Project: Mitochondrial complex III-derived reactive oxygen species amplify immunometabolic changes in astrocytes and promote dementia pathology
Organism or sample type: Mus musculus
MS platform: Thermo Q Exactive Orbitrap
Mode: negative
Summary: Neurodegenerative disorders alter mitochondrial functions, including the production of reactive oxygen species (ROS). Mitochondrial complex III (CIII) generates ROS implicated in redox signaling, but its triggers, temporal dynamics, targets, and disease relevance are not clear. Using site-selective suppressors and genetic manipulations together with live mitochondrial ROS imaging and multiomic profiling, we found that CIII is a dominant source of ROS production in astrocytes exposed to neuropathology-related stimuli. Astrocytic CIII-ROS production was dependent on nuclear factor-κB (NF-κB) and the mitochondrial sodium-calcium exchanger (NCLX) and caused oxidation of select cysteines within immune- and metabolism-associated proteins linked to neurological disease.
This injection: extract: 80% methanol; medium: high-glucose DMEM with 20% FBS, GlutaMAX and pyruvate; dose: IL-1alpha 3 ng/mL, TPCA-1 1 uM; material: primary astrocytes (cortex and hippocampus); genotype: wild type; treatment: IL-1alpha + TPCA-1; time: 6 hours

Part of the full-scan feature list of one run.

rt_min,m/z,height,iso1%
10.26,371.119,7.5e4,-
10.26,219.050,6.5e4,-
10.26,131.071,5.1e4,-
10.26,172.098,5.1e4,-
10.26,199.170,4.5e4,-
10.28,116.972,2.1e5,-
10.28,270.003,8.2e4,-
10.28,167.035,5.7e4,-
10.28,156.998,5.6e4,-
10.28,118.969,5.3e4,-
10.28,215.067,5.1e4,-
10.28,203.030,4.8e4,-
10.30,134.047,3.9e5,-
10.30,141.019,2.6e5,-
10.30,167.968,1.7e5,-
10.30,140.035,1.4e5,-
10.30,194.906,1.0e5,-
10.30,157.014,7.8e4,-
10.32,136.891,4.0e5,-
10.32,165.019,3.4e5,-
10.32,304.070,3.2e5,-
10.32,436.111,2.3e5,-
10.32,293.010,2.2e5,-
10.32,178.978,2.0e5,-
10.32,190.039,1.7e5,-
10.32,135.895,1.3e5,-
10.32,255.009,1.1e5,-
10.32,202.997,8.6e4,-
10.32,365.135,7.9e4,-
10.32,216.946,7.7e4,-
10.32,192.051,7.6e4,-
10.32,190.051,5.1e4,-
10.33,361.006,3.3e5,-
10.33,282.033,2.2e5,-
10.33,241.029,1.9e5,-
10.33,379.101,1.5e5,-
10.33,205.053,1.4e5,-
10.33,316.097,1.4e5,-
10.33,360.010,1.2e5,-
10.33,239.003,1.1e5,-
10.33,227.103,1.1e5,-
10.33,133.052,5.3e4,-
10.37,199.019,3.4e5,-
10.37,79.957,3.0e5,-
10.37,153.937,6.9e4,-
10.37,382.485,5.2e4,-
10.39,696.661,8.4e4,-
10.39,464.984,6.3e4,-
10.39,838.667,5.6e4,-
10.39,136.863,4.8e4,-
10.41,125.946,4.0e5,-
10.41,123.949,3.3e5,-
10.41,108.920,1.9e5,-
10.41,106.923,1.6e5,-
10.41,125.001,1.0e5,-
10.41,199.970,9.2e4,-
10.41,409.985,9.1e4,-
10.41,160.842,5.9e4,-
10.41,348.888,4.7e4,-
10.41,785.000,3.7e4,-
10.43,112.986,3.8e5,-
10.43,101.072,2.4e5,-
10.43,838.003,1.7e5,-
10.43,331.479,1.5e5,-
10.43,695.330,1.5e5,-
10.43,836.671,1.4e5,-
10.43,156.931,1.2e5,-
10.43,303.979,1.2e5,-
10.43,302.980,7.1e4,-
10.43,168.832,6.8e4,-
10.43,218.040,5.9e4,-
10.45,316.080,3.7e5,-
10.45,217.930,2.6e5,-
10.45,364.118,2.3e5,-
10.45,219.927,2.3e5,-
10.45,288.067,2.2e5,-
10.45,301.982,2.2e5,-
10.45,236.114,2.0e5,-
10.45,246.982,1.9e5,-
10.45,236.077,1.7e5,-
10.45,694.664,1.6e5,-
10.45,112.015,1.6e5,-
10.45,206.103,1.5e5,-
10.45,836.004,1.5e5,-
10.45,290.125,1.4e5,-
10.45,91.967,1.3e5,-
10.45,498.323,1.2e5,-
10.45,158.082,1.2e5,-
10.45,305.976,1.1e5,-
10.45,328.962,1.0e5,-
10.45,327.486,9.3e4,-
10.45,461.990,4.6e4,-
10.47,159.984,1.8e5,-
10.47,413.134,1.7e5,-
10.47,462.988,1.5e5,-
10.47,316.097,1.5e5,-
10.47,299.985,1.2e5,-
10.47,411.983,5.9e4,-
10.49,218.940,1.5e5,-
10.49,182.035,1.0e5,-
10.51,124.015,3.6e5,-
10.51,124.044,3.4e5,-
10.51,124.000,3.3e5,-
10.51,329.482,2.2e5,-
10.51,236.928,2.1e5,-
10.51,328.061,2.0e5,-
10.51,521.032,1.9e5,-
10.51,80.975,1.7e5,-
10.51,128.048,1.6e5,-
10.51,71.013,1.5e5,-
10.51,188.104,1.5e5,-
10.51,330.481,1.5e5,-
10.51,498.989,1.3e5,-
10.51,318.077,7.5e4,-
10.51,81.953,5.1e4,-
10.51,99.056,4.4e4,-
10.53,396.005,3.9e5,-
10.53,242.978,3.4e5,-
10.53,499.051,3.3e5,-
10.53,253.941,3.0e5,-
10.53,355.984,2.9e5,-
10.53,270.076,2.7e5,-
10.53,273.000,2.1e5,-
10.53,354.985,1.8e5,-
10.53,84.045,1.8e5,-
10.53,97.041,1.7e5,-
10.53,328.022,1.5e5,-
10.53,250.976,1.5e5,-
10.53,183.006,1.4e5,-
10.53,250.945,1.1e5,-
10.53,289.116,7.4e4,-
10.53,198.025,7.4e4,-
10.53,106.981,6.4e4,-
10.53,129.032,6.1e4,-
10.53,332.478,4.5e4,-
10.53,77.026,3.8e4,-
10.55,98.025,3.5e5,-
10.55,251.945,3.5e5,-
10.55,123.971,3.0e5,-
10.55,166.975,2.8e5,-
10.55,132.868,2.7e5,-
10.55,170.045,2.5e5,-
10.55,382.074,2.4e5,-
10.55,412.072,2.2e5,-
10.55,164.012,1.8e5,-
10.55,466.122,1.3e5,-
10.55,258.975,1.3e5,-
10.55,381.000,1.3e5,-
10.55,693.998,1.3e5,-
10.55,398.002,7.0e4,-
10.57,203.020,3.5e5,-
10.57,260.980,2.1e5,-
10.57,134.865,1.9e5,-
10.57,72.993,1.8e5,-
10.57,203.933,1.8e5,-
10.57,205.931,1.8e5,-
10.57,328.484,1.7e5,-
10.57,418.000,1.6e5,-
10.57,258.982,1.6e5,-
10.57,292.058,1.6e5,-
10.57,380.905,1.4e5,-
10.57,328.080,1.4e5,-
10.57,286.978,1.4e5,-
10.57,152.872,1.2e5,-
10.57,127.056,1.2e5,-
10.57,695.997,1.1e5,-
10.57,142.038,9.5e4,-
10.57,107.025,5.8e4,-
10.59,227.913,2.6e5,-
10.59,257.924,1.7e5,-
10.59,259.920,1.4e5,-
10.59,383.484,9.9e4,-
10.59,205.017,9.9e4,-
10.59,241.982,9.3e4,-
10.59,390.023,9.0e4,-
10.59,82.972,8.7e4,-
10.61,128.010,3.9e5,-
10.61,268.901,8.4e4,-
10.61,136.863,7.5e4,-
10.61,299.985,3.0e4,-
10.63,225.915,2.5e5,-
10.63,161.842,1.9e5,-
10.63,239.924,6.1e4,-
10.63,302.928,6.0e4,-
10.65,168.043,3.8e5,-
10.65,138.875,2.5e5,-
10.65,136.877,2.5e5,-
10.65,321.166,1.8e5,-
10.65,292.103,1.7e5,-
10.65,288.877,1.6e5,-
10.65,348.888,1.4e5,-
10.65,200.951,1.3e5,-
10.65,140.873,8.0e4,-
10.65,130.884,7.5e4,-
10.65,146.866,7.5e4,-
10.65,128.887,5.9e4,-
10.67,346.891,2.9e5,-
10.67,155.001,2.9e5,-
10.67,286.880,2.4e5,-
10.67,270.909,2.2e5,-
